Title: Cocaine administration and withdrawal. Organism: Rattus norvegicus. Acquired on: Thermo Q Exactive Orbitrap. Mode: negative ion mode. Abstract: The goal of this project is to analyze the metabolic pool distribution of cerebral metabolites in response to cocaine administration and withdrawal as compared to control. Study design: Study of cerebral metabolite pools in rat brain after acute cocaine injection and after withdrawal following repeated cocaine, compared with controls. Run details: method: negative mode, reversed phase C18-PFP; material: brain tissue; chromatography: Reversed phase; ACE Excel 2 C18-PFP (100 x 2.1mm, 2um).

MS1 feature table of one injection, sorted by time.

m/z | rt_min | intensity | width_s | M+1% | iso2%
713.5 | 5.51 | 7.2e3 | 4 | - | -
679.3 | 5.51 | 6.5e3 | 3 | - | -
925.3 | 5.51 | 2.1e4 | 4 | - | -
939.2 | 5.51 | 2.0e4 | 4 | - | -
556.0 | 5.51 | 1.7e4 | 3 | - | -
677.5 | 5.51 | 1.1e4 | 5 | - | -
986.5 | 5.51 | 9.4e3 | 4 | 78 | -
402.1 | 5.51 | 8.4e3 | 2 | - | -
187.1 | 5.51 | 6.6e3 | 3 | - | -
353.3 | 5.52 | 2.3e4 | 2 | - | -
716.7 | 5.52 | 1.8e4 | 4 | - | -
866.1 | 5.52 | 1.6e4 | 4 | - | -
272.3 | 5.52 | 1.5e4 | 2 | - | -
534.1 | 5.52 | 1.5e4 | 2 | - | -
237.3 | 5.52 | 1.4e4 | 2 | - | -
639.3 | 5.52 | 1.4e4 | 2 | - | -
909.5 | 5.52 | 1.2e4 | 2 | - | -
348.3 | 5.52 | 1.1e4 | 3 | - | -
520.5 | 5.52 | 1.0e4 | 3 | - | -
631.4 | 5.52 | 1.0e4 | 4 | - | -
541.2 | 5.52 | 7.3e3 | 3 | - | -
352.3 | 5.52 | 6.9e3 | 6 | - | -
950.5 | 5.52 | 6.7e3 | 3 | - | -
647.7 | 5.52 | 2.5e4 | 5 | - | -
372.2 | 5.52 | 2.1e4 | 2 | - | -
227.3 | 5.52 | 1.7e4 | 7 | - | -
382.2 | 5.52 | 1.6e4 | 2 | - | -
555.4 | 5.52 | 1.1e4 | 4 | - | -
996.6 | 5.52 | 1.1e4 | 5 | - | -
349.3 | 5.52 | 1.0e4 | 3 | - | -
251.0 | 5.52 | 9.8e3 | 3 | - | -
731.4 | 5.52 | 9.6e3 | 3 | - | -
977.1 | 5.52 | 8.5e3 | 4 | 95 | -
703.6 | 5.52 | 6.7e3 | 4 | - | -
914.3 | 5.53 | 2.9e4 | 3 | - | -
311.3 | 5.53 | 2.5e4 | 6 | - | -
773.5 | 5.53 | 2.3e4 | 5 | - | -
650.7 | 5.53 | 1.9e4 | 4 | - | -
561.6 | 5.53 | 1.5e4 | 4 | - | -
392.6 | 5.53 | 1.5e4 | 3 | - | -
870.5 | 5.53 | 1.4e4 | 2 | - | -
869.4 | 5.53 | 1.4e4 | 2 | - | -
812.8 | 5.53 | 1.3e4 | 4 | - | -
936.6 | 5.53 | 1.3e4 | 2 | - | -
730.3 | 5.53 | 1.1e4 | 4 | - | -
843.3 | 5.53 | 1.1e4 | 2 | - | -
626.8 | 5.53 | 1.0e4 | 3 | - | -
692.9 | 5.53 | 1.0e4 | 3 | - | -
583.5 | 5.53 | 9.2e3 | 2 | - | -
965.6 | 5.53 | 8.3e3 | 2 | - | -
744.5 | 5.53 | 8.2e3 | 3 | - | -
841.9 | 5.53 | 7.8e3 | 3 | - | -
265.1 | 5.53 | 7.0e3 | 2 | - | -
792.6 | 5.53 | 6.7e3 | 4 | - | -
776.7 | 5.53 | 5.9e3 | 2 | - | -
834.6 | 5.54 | 3.6e4 | 6 | - | -
890.2 | 5.54 | 3.0e4 | 4 | 70 | -
871.5 | 5.54 | 2.6e4 | 2 | - | -
951.5 | 5.54 | 1.8e4 | 2 | - | -
651.5 | 5.54 | 1.7e4 | 2 | - | -
931.1 | 5.54 | 1.6e4 | 2 | - | -
798.9 | 5.54 | 1.5e4 | 2 | - | -
615.3 | 5.54 | 1.4e4 | 5 | - | -
690.5 | 5.54 | 1.4e4 | 5 | - | -
907.6 | 5.54 | 1.3e4 | 2 | 47 | -
941.7 | 5.54 | 1.2e4 | 3 | - | -
879.6 | 5.54 | 1.0e4 | 7 | - | -
754.6 | 5.54 | 9.7e3 | 1 | - | -
885.0 | 5.54 | 9.6e3 | 4 | - | -
990.8 | 5.54 | 8.3e3 | 3 | - | -
808.5 | 5.54 | 7.4e3 | 2 | - | -
748.5 | 5.54 | 6.9e3 | 3 | - | -
904.6 | 5.54 | 3.0e4 | 3 | - | -
773.8 | 5.54 | 2.2e4 | 6 | - | -
926.1 | 5.54 | 1.9e4 | 4 | - | -
897.4 | 5.54 | 1.9e4 | 6 | - | -
721.7 | 5.54 | 1.3e4 | 3 | - | -
701.5 | 5.54 | 1.2e4 | 2 | - | -
698.7 | 5.54 | 1.2e4 | 2 | - | -
968.4 | 5.54 | 1.1e4 | 2 | - | -
591.6 | 5.54 | 1.1e4 | 3 | - | -
957.3 | 5.54 | 9.3e3 | 4 | - | -
961.9 | 5.54 | 9.0e3 | 3 | - | -
821.6 | 5.54 | 8.6e3 | 7 | - | -
465.6 | 5.54 | 6.2e3 | 2 | - | -
861.6 | 5.55 | 2.8e4 | 2 | - | -
921.3 | 5.55 | 1.6e4 | 3 | - | -
213.2 | 5.55 | 1.1e4 | 6 | - | -
779.5 | 5.55 | 6.1e3 | 2 | - | -
554.0 | 5.55 | 6.0e3 | 2 | - | -
704.9 | 5.55 | 5.7e3 | 2 | - | -
898.2 | 5.56 | 2.1e4 | 6 | - | -
599.4 | 5.56 | 2.0e4 | 2 | 47 | -
943.5 | 5.56 | 1.5e4 | 2 | - | -
924.3 | 5.56 | 1.2e4 | 2 | - | -
988.7 | 5.56 | 8.8e3 | 3 | - | -
984.9 | 5.56 | 6.9e3 | 2 | - | -
394.4 | 5.56 | 3.2e4 | 3 | - | -
675.7 | 5.56 | 2.4e4 | 4 | - | -
534.6 | 5.56 | 1.5e4 | 2 | - | -
423.5 | 5.56 | 1.4e4 | 3 | 33 | -
992.8 | 5.56 | 1.0e4 | 4 | - | -
299.4 | 5.56 | 8.4e3 | 2 | - | -
969.2 | 5.56 | 8.4e3 | 3 | - | -
551.3 | 5.56 | 6.7e3 | 3 | - | -
595.1 | 5.56 | 6.1e3 | 2 | - | -
664.6 | 5.57 | 3.2e4 | 2 | - | -
652.5 | 5.57 | 2.5e4 | 2 | - | -
460.5 | 5.57 | 2.5e4 | 2 | - | -
391.2 | 5.57 | 2.4e4 | 1 | - | -
518.5 | 5.57 | 2.2e4 | 3 | - | -
541.6 | 5.57 | 2.1e4 | 2 | - | -
981.3 | 5.57 | 1.8e4 | 3 | - | -
343.2 | 5.57 | 1.7e4 | 3 | - | -
129.0 | 5.57 | 1.5e4 | 6 | - | -
398.3 | 5.57 | 1.3e4 | 2 | - | -
404.4 | 5.57 | 1.3e4 | 1 | - | -
986.8 | 5.57 | 1.1e4 | 4 | - | -
657.9 | 5.57 | 1.0e4 | 3 | - | -
434.3 | 5.57 | 1.0e4 | 4 | - | -
749.2 | 5.57 | 9.5e3 | 5 | - | -
512.4 | 5.57 | 9.4e3 | 2 | - | -
361.3 | 5.57 | 8.4e3 | 6 | - | -
807.3 | 5.57 | 6.5e3 | 3 | - | -
581.9 | 5.58 | 3.3e4 | 2 | - | -
928.2 | 5.58 | 2.9e4 | 6 | - | -
858.2 | 5.58 | 2.5e4 | 3 | - | -
851.4 | 5.58 | 2.2e4 | 2 | - | -
819.5 | 5.58 | 1.9e4 | 3 | - | -
663.6 | 5.58 | 1.8e4 | 2 | - | -
669.6 | 5.58 | 1.7e4 | 2 | - | -
772.3 | 5.58 | 1.7e4 | 5 | - | -
870.9 | 5.58 | 1.5e4 | 4 | - | -
948.0 | 5.58 | 1.4e4 | 3 | - | -
229.2 | 5.58 | 1.3e4 | 2 | - | -
682.4 | 5.58 | 1.2e4 | 3 | - | -
574.1 | 5.58 | 1.1e4 | 2 | - | -
386.5 | 5.58 | 1.1e4 | 4 | - | -
376.4 | 5.58 | 1.1e4 | 2 | - | -
521.8 | 5.58 | 1.0e4 | 3 | - | -
794.3 | 5.58 | 1.0e4 | 4 | - | -
172.2 | 5.58 | 9.7e3 | 4 | - | -
93.0 | 5.58 | 9.7e3 | 4 | - | -
934.3 | 5.58 | 9.5e3 | 3 | - | -
267.6 | 5.58 | 8.3e3 | 3 | - | -
780.3 | 5.58 | 7.8e3 | 4 | - | -
411.3 | 5.58 | 7.4e3 | 2 | - | -
517.5 | 5.58 | 3.7e4 | 6 | - | -
431.1 | 5.58 | 2.9e4 | 3 | - | -
409.3 | 5.58 | 2.7e4 | 2 | - | -
402.4 | 5.58 | 2.5e4 | 2 | - | -
891.2 | 5.58 | 2.4e4 | 4 | 74 | -
417.3 | 5.58 | 2.2e4 | 2 | - | -
964.7 | 5.58 | 2.0e4 | 2 | - | -
89.1 | 5.58 | 1.9e4 | 3 | - | -
936.0 | 5.58 | 1.7e4 | 3 | - | -
483.0 | 5.58 | 1.6e4 | 1 | - | -
623.7 | 5.58 | 1.6e4 | 3 | - | -
400.9 | 5.58 | 1.4e4 | 5 | - | -
656.0 | 5.58 | 1.2e4 | 4 | - | -
854.1 | 5.58 | 1.1e4 | 2 | - | -
720.3 | 5.58 | 1.1e4 | 2 | - | -
527.3 | 5.58 | 1.1e4 | 4 | - | -
287.6 | 5.58 | 5.9e3 | 2 | - | -
359.4 | 5.59 | 2.8e4 | 8 | - | -
928.9 | 5.59 | 2.8e4 | 2 | - | -
687.7 | 5.59 | 2.5e4 | 5 | - | -
985.7 | 5.59 | 2.4e4 | 3 | - | -
954.2 | 5.59 | 2.3e4 | 2 | - | -
418.4 | 5.59 | 2.2e4 | 4 | - | -
653.6 | 5.59 | 1.8e4 | 4 | - | -
692.9 | 5.59 | 1.8e4 | 15 | - | -
536.5 | 5.59 | 1.8e4 | 3 | - | -
883.6 | 5.59 | 1.7e4 | 13 | - | -
790.6 | 5.59 | 1.7e4 | 4 | - | -
399.3 | 5.59 | 1.6e4 | 4 | - | -
337.3 | 5.59 | 1.6e4 | 4 | - | -
225.3 | 5.59 | 1.5e4 | 6 | - | -
791.6 | 5.59 | 1.5e4 | 3 | - | -
707.9 | 5.59 | 1.4e4 | 3 | - | -
992.0 | 5.59 | 1.2e4 | 8 | - | -
461.5 | 5.59 | 1.1e4 | 1 | - | -
681.9 | 5.59 | 1.1e4 | 6 | - | -
608.9 | 5.59 | 1.0e4 | 4 | - | -
827.6 | 5.59 | 9.7e3 | 2 | - | -
554.5 | 5.59 | 8.3e3 | 4 | - | -
190.3 | 5.59 | 7.7e3 | 2 | - | -
550.3 | 5.59 | 7.3e3 | 10 | - | -
557.5 | 5.59 | 6.5e3 | 2 | - | -
467.4 | 5.59 | 6.0e3 | 7 | - | -
688.5 | 5.60 | 3.6e4 | 3 | - | -
659.0 | 5.60 | 3.2e4 | 4 | - | -
946.2 | 5.60 | 3.1e4 | 2 | - | -
582.9 | 5.60 | 3.1e4 | 2 | - | -
944.1 | 5.60 | 2.9e4 | 4 | 91 | -
774.5 | 5.60 | 2.7e4 | 3 | - | -
555.3 | 5.60 | 2.3e4 | 2 | - | -
644.5 | 5.60 | 2.1e4 | 2 | - | -
537.4 | 5.60 | 2.0e4 | 4 | - | -
406.4 | 5.60 | 2.0e4 | 3 | - | -
825.4 | 5.60 | 2.0e4 | 3 | - | -
783.7 | 5.60 | 1.8e4 | 3 | - | -
745.7 | 5.60 | 1.7e4 | 4 | - | -
795.5 | 5.60 | 1.6e4 | 4 | - | -
842.6 | 5.60 | 1.6e4 | 3 | 48 | -
762.3 | 5.60 | 1.5e4 | 4 | - | -
844.6 | 5.60 | 1.4e4 | 5 | - | -
690.8 | 5.60 | 1.4e4 | 6 | - | -
526.4 | 5.60 | 1.4e4 | 2 | - | -
389.2 | 5.60 | 1.4e4 | 4 | - | -
847.6 | 5.60 | 1.3e4 | 2 | - | -
463.1 | 5.60 | 1.3e4 | 2 | - | -
712.5 | 5.60 | 1.1e4 | 6 | - | -
127.1 | 5.60 | 1.1e4 | 4 | - | -
707.4 | 5.60 | 9.2e3 | 7 | - | -
813.6 | 5.60 | 8.6e3 | 10 | - | -
597.4 | 5.60 | 6.1e3 | 7 | - | -
241.3 | 5.60 | 3.7e4 | 2 | - | -
672.7 | 5.60 | 3.5e4 | 2 | - | -
728.8 | 5.60 | 3.0e4 | 3 | - | -
729.7 | 5.60 | 2.9e4 | 4 | - | -
498.8 | 5.60 | 2.9e4 | 2 | - | -
249.2 | 5.60 | 2.7e4 | 2 | - | -
917.2 | 5.60 | 2.2e4 | 7 | - | -
932.4 | 5.60 | 1.9e4 | 3 | - | -
335.2 | 5.60 | 1.8e4 | 3 | - | -
85.0 | 5.60 | 1.6e4 | 2 | - | -
980.0 | 5.60 | 1.6e4 | 8 | - | -
731.6 | 5.60 | 1.5e4 | 7 | - | -
342.3 | 5.60 | 1.5e4 | 4 | - | -
389.7 | 5.60 | 1.2e4 | 2 | - | -
448.7 | 5.60 | 1.2e4 | 3 | - | -
705.7 | 5.60 | 1.1e4 | 5 | - | -
135.0 | 5.60 | 1.1e4 | 4 | - | -
691.6 | 5.60 | 1.1e4 | 9 | - | -
744.4 | 5.60 | 9.7e3 | 9 | - | -
756.7 | 5.60 | 7.6e3 | 3 | - | -
347.4 | 5.61 | 3.3e4 | 8 | - | -
925.1 | 5.61 | 3.0e4 | 2 | - | -
849.0 | 5.61 | 2.8e4 | 2 | - | -
937.6 | 5.61 | 2.6e4 | 5 | - | -
671.5 | 5.61 | 2.3e4 | 3 | - | -
591.6 | 5.61 | 2.2e4 | 2 | - | -
563.8 | 5.61 | 2.2e4 | 2 | - | -
971.3 | 5.61 | 2.1e4 | 4 | - | -
765.4 | 5.61 | 2.1e4 | 4 | - | -
960.6 | 5.61 | 2.0e4 | 2 | - | -
699.7 | 5.61 | 1.8e4 | 5 | - | -
171.1 | 5.61 | 1.8e4 | 4 | - | -
556.5 | 5.61 | 1.6e4 | 5 | - | -
280.5 | 5.61 | 1.5e4 | 6 | - | -
641.3 | 5.61 | 1.4e4 | 2 | - | -
306.4 | 5.61 | 1.4e4 | 5 | - | -
792.3 | 5.61 | 1.2e4 | 3 | - | -
183.1 | 5.61 | 1.2e4 | 4 | - | -
547.6 | 5.61 | 1.1e4 | 2 | - | -
250.3 | 5.61 | 1.1e4 | 4 | - | -
982.2 | 5.61 | 1.0e4 | 6 | - | -
105.0 | 5.61 | 7.9e3 | 4 | - | -
668.2 | 5.62 | 2.3e4 | 2 | - | -
885.5 | 5.62 | 2.2e4 | 4 | - | -
647.7 | 5.62 | 2.2e4 | 11 | - | -
978.3 | 5.62 | 2.0e4 | 2 | - | -
631.5 | 5.62 | 1.6e4 | 4 | - | -
736.4 | 5.62 | 1.6e4 | 3 | - | -
324.5 | 5.62 | 1.4e4 | 4 | - | -
959.8 | 5.62 | 1.4e4 | 3 | - | -
323.0 | 5.62 | 1.4e4 | 2 | - | -
425.4 | 5.62 | 1.1e4 | 2 | - | -
851.9 | 5.62 | 1.0e4 | 3 | - | -
181.1 | 5.62 | 8.0e3 | 2 | - | -
839.4 | 5.62 | 5.7e3 | 2 | - | -
392.6 | 5.62 | 3.2e4 | 4 | - | -
676.4 | 5.62 | 1.8e4 | 5 | - | -
404.6 | 5.62 | 1.7e4 | 2 | - | -
395.1 | 5.62 | 1.6e4 | 2 | - | -
884.3 | 5.62 | 1.6e4 | 5 | - | -
913.3 | 5.62 | 1.5e4 | 8 | - | -
624.9 | 5.62 | 1.3e4 | 1 | - | -
921.2 | 5.62 | 1.1e4 | 4 | 54 | -
972.7 | 5.62 | 1.1e4 | 4 | - | -
512.7 | 5.62 | 9.6e3 | 2 | - | -
920.6 | 5.62 | 9.4e3 | 3 | - | -
776.6 | 5.62 | 9.1e3 | 2 | - | -
915.2 | 5.63 | 2.6e4 | 2 | - | -
967.2 | 5.63 | 1.0e4 | 3 | - | -
822.5 | 5.63 | 9.9e3 | 2 | - | -
781.5 | 5.63 | 8.8e3 | 4 | - | -
840.6 | 5.63 | 7.9e3 | 5 | - | -
143.1 | 5.64 | 1.5e4 | 3 | - | -
785.6 | 5.64 | 1.3e4 | 2 | - | -
734.5 | 5.64 | 1.3e4 | 3 | - | -
924.5 | 5.64 | 1.2e4 | 2 | - | -
502.4 | 5.64 | 9.1e3 | 3 | - | -
348.3 | 5.64 | 8.3e3 | 7 | - | -
782.6 | 5.64 | 7.6e3 | 3 | - | -
751.5 | 5.64 | 6.2e3 | 2 | - | -
934.9 | 5.64 | 6.0e3 | 4 | - | -
155.1 | 5.64 | 5.7e3 | 6 | - | -
681.1 | 5.64 | 5.7e3 | 2 | - | -
219.2 | 5.64 | 3.2e4 | 2 | 23 | -
930.3 | 5.64 | 2.5e4 | 7 | - | -
818.2 | 5.64 | 2.4e4 | 5 | - | -
952.3 | 5.64 | 2.0e4 | 6 | - | -
981.0 | 5.64 | 1.9e4 | 3 | - | -
973.3 | 5.64 | 1.5e4 | 2 | - | -
962.1 | 5.64 | 1.4e4 | 6 | - | -
858.6 | 5.64 | 1.0e4 | 2 | - | -
895.5 | 5.64 | 9.5e3 | 6 | - | -
935.7 | 5.64 | 7.7e3 | 2 | - | -
908.5 | 5.64 | 7.1e3 | 3 | - | -
652.3 | 5.64 | 6.9e3 | 4 | - | -
610.5 | 5.64 | 6.6e3 | 3 | - | -
561.7 | 5.65 | 3.7e4 | 2 | - | -
257.3 | 5.65 | 3.3e4 | 2 | 17 | -
916.6 | 5.65 | 2.4e4 | 4 | - | -
393.0 | 5.65 | 2.4e4 | 5 | - | -
905.3 | 5.65 | 2.1e4 | 8 | 58 | -
543.8 | 5.65 | 1.9e4 | 2 | - | -
354.9 | 5.65 | 1.8e4 | 2 | - | -
979.1 | 5.65 | 1.7e4 | 2 | - | -
289.2 | 5.65 | 1.2e4 | 2 | - | -
667.4 | 5.65 | 1.1e4 | 2 | - | -
854.7 | 5.65 | 1.0e4 | 3 | - | -
475.4 | 5.65 | 8.2e3 | 4 | - | -
805.5 | 5.65 | 8.2e3 | 2 | - | -
814.5 | 5.65 | 7.9e3 | 2 | - | -
698.5 | 5.65 | 7.2e3 | 2 | - | -
705.2 | 5.65 | 6.7e3 | 7 | - | -
596.3 | 5.65 | 6.0e3 | 2 | - | -
509.7 | 5.65 | 5.7e3 | 5 | - | -
295.4 | 5.66 | 3.2e4 | 2 | - | -
855.5 | 5.66 | 3.1e4 | 8 | 68 | -
957.2 | 5.66 | 2.0e4 | 2 | - | -
994.1 | 5.66 | 1.6e4 | 4 | 75 | -
441.2 | 5.66 | 9.0e3 | 7 | - | -
658.0 | 5.66 | 8.2e3 | 7 | - | -
379.4 | 5.66 | 8.1e3 | 7 | - | -
848.6 | 5.66 | 8.0e3 | 11 | - | -
868.2 | 5.66 | 7.8e3 | 5 | - | -
271.4 | 5.66 | 7.5e3 | 4 | - | -
495.2 | 5.66 | 5.9e3 | 4 | - | -
625.8 | 5.66 | 5.9e3 | 3 | - | -
748.6 | 5.66 | 5.5e3 | 3 | - | -
819.1 | 5.66 | 2.2e4 | 5 | - | -
923.4 | 5.66 | 1.9e4 | 4 | - | -
953.1 | 5.66 | 1.3e4 | 4 | - | -
719.6 | 5.66 | 1.3e4 | 11 | - | -
824.5 | 5.66 | 1.1e4 | 6 | - | -
977.1 | 5.66 | 7.8e3 | 11 | - | -
508.8 | 5.66 | 6.7e3 | 8 | - | -
779.7 | 5.66 | 6.2e3 | 3 | - | -
618.0 | 5.67 | 2.3e4 | 2 | - | -
897.2 | 5.67 | 2.2e4 | 6 | - | -
929.6 | 5.67 | 1.7e4 | 6 | - | -
830.9 | 5.67 | 1.2e4 | 5 | - | -
910.5 | 5.67 | 8.9e3 | 4 | - | -
884.8 | 5.67 | 8.8e3 | 4 | - | -
991.6 | 5.67 | 7.7e3 | 3 | - | -
576.8 | 5.67 | 7.5e3 | 2 | - | -
441.5 | 5.67 | 7.2e3 | 4 | - | -
528.2 | 5.67 | 6.6e3 | 2 | - | -
410.3 | 5.67 | 5.7e3 | 3 | - | -
955.3 | 5.68 | 1.4e4 | 3 | - | -
975.7 | 5.68 | 1.2e4 | 5 | - | -
612.0 | 5.68 | 8.3e3 | 3 | - | -
734.7 | 5.68 | 7.9e3 | 3 | - | -
709.5 | 5.68 | 6.5e3 | 5 | - | -
491.3 | 5.68 | 6.4e3 | 3 | - | -
411.4 | 5.68 | 6.4e3 | 4 | - | -
748.1 | 5.68 | 6.2e3 | 4 | - | -
890.3 | 5.69 | 3.5e4 | 11 | - | -
334.4 | 5.69 | 2.4e4 | 3 | - | -
922.9 | 5.69 | 2.1e4 | 2 | - | -
917.7 | 5.69 | 1.8e4 | 3 | 65 | -
900.1 | 5.69 | 1.5e4 | 3 | - | -
812.6 | 5.69 | 1.5e4 | 7 | - | -
984.1 | 5.69 | 1.2e4 | 4 | - | -
926.0 | 5.69 | 1.1e4 | 5 | - | -
838.7 | 5.69 | 1.1e4 | 8 | - | -
965.6 | 5.69 | 8.1e3 | 5 | - | -
739.5 | 5.69 | 7.5e3 | 5 | - | -
974.6 | 5.69 | 6.0e3 | 3 | - | -
420.9 | 5.69 | 5.8e3 | 4 | - | -
165.0 | 5.69 | 5.7e3 | 7 | - | -
336.4 | 5.69 | 2.8e4 | 5 | - | -
580.1 | 5.69 | 2.2e4 | 2 | - | -
392.3 | 5.69 | 2.1e4 | 10 | - | -
798.2 | 5.69 | 1.5e4 | 2 | - | -
953.7 | 5.69 | 1.3e4 | 2 | - | -
807.3 | 5.69 | 1.3e4 | 5 | - | -
940.3 | 5.69 | 1.3e4 | 2 | - | -
966.2 | 5.69 | 1.0e4 | 3 | - | -
880.5 | 5.69 | 1.0e4 | 5 | - | -
828.6 | 5.69 | 9.2e3 | 3 | - | -
976.4 | 5.69 | 9.1e3 | 3 | - | -
893.7 | 5.69 | 8.7e3 | 7 | - | -
769.8 | 5.69 | 7.4e3 | 4 | - | -
529.5 | 5.69 | 6.0e3 | 2 | - | -
693.5 | 5.70 | 1.6e4 | 9 | - | -
